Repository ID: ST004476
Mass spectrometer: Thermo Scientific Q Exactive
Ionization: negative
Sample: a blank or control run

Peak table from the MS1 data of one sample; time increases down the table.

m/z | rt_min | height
206.921 | 5.29 | 2.4e4
119.077 | 5.29 | 2.3e4
205.054 | 5.29 | 2.1e4
167.065 | 5.30 | 2.3e4
187.134 | 5.30 | 2.6e4
94.951 | 5.33 | 5.7e4
159.939 | 5.34 | 6.5e4
263.045 | 5.35 | 2.7e4
268.094 | 5.35 | 2.7e4
243.899 | 5.35 | 2.3e4
346.260 | 5.36 | 2.6e4
121.041 | 5.36 | 2.6e4
283.870 | 5.36 | 2.4e4
108.021 | 5.36 | 2.3e4
119.061 | 5.37 | 3.7e4
95.013 | 5.37 | 3.6e4
201.113 | 5.37 | 2.3e4
227.005 | 5.38 | 2.6e4
125.097 | 5.38 | 2.3e4
99.028 | 5.38 | 2.2e4
155.064 | 5.38 | 3.4e4
221.067 | 5.38 | 2.3e4
117.004 | 5.39 | 7.2e4
133.052 | 5.39 | 5.0e4
144.057 | 5.39 | 2.3e4
164.046 | 5.39 | 2.2e4
130.992 | 5.40 | 2.2e4
119.061 | 5.41 | 4.0e4
221.031 | 5.41 | 2.1e4
286.890 | 5.42 | 2.3e4
147.023 | 5.42 | 2.2e4
183.037 | 5.44 | 2.2e4
289.902 | 5.46 | 2.3e4
310.889 | 5.47 | 2.6e4
203.155 | 5.47 | 2.4e4
156.955 | 5.47 | 2.4e4
108.021 | 5.49 | 2.6e4
94.951 | 5.50 | 5.4e4
227.908 | 5.51 | 3.3e4
108.021 | 5.51 | 2.5e4
